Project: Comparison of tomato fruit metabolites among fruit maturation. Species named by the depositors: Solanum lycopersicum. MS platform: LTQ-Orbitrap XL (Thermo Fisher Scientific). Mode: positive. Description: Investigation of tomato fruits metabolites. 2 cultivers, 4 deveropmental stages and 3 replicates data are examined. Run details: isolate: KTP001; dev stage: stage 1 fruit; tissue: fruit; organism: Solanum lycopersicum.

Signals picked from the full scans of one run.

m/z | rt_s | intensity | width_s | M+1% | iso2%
277.092 | 1557 | 1.5e5 | 9 | - | -
1035.592 | 1557 | 1.3e5 | 14 | - | -
578.153 | 1557 | 1.1e5 | 8 | 73 | -
190.057 | 1557 | 9.6e4 | 22 | - | -
806.479 | 1557 | 9.5e4 | 6 | - | -
190.073 | 1557 | 9.0e4 | 19 | - | -
578.078 | 1557 | 8.9e4 | 13 | - | -
539.762 | 1557 | 8.7e4 | 8 | - | -
578.046 | 1557 | 8.0e4 | 13 | - | -
578.031 | 1557 | 8.0e4 | 18 | - | -
578.124 | 1557 | 7.7e4 | 8 | 146 | -
695.714 | 1557 | 6.9e4 | 9 | 116 | -
190.025 | 1557 | 6.7e4 | 19 | - | -
131.574 | 1557 | 6.3e4 | 12 | - | -
190.084 | 1557 | 6.2e4 | 20 | - | -
474.182 | 1557 | 6.2e4 | 8 | - | -
578.204 | 1557 | 5.9e4 | 13 | - | -
217.071 | 1557 | 5.7e4 | 13 | - | -
199.310 | 1557 | 5.5e4 | 19 | - | -
544.236 | 1557 | 4.7e4 | 5 | - | -
533.301 | 1557 | 4.7e4 | 9 | - | -
273.170 | 1557 | 3.8e4 | 8 | - | -
199.383 | 1557 | 3.6e4 | 16 | - | -
307.991 | 1557 | 3.6e4 | 17 | - | -
131.699 | 1557 | 3.6e4 | 8 | - | -
199.319 | 1557 | 3.4e4 | 20 | - | -
249.206 | 1557 | 3.3e4 | 14 | - | -
190.050 | 1558 | 1.0e5 | 20 | - | -
561.315 | 1558 | 9.7e4 | 12 | 38 | -
190.064 | 1558 | 9.3e4 | 23 | - | -
190.045 | 1558 | 9.0e4 | 20 | - | -
190.043 | 1558 | 8.6e4 | 20 | - | -
190.081 | 1558 | 7.6e4 | 19 | - | -
578.067 | 1558 | 7.4e4 | 6 | - | -
578.195 | 1558 | 7.3e4 | 10 | - | -
190.077 | 1558 | 7.1e4 | 22 | - | -
818.914 | 1558 | 6.7e4 | 15 | - | -
190.031 | 1558 | 6.7e4 | 12 | - | -
578.167 | 1558 | 6.6e4 | 6 | - | -
190.087 | 1558 | 6.6e4 | 25 | - | -
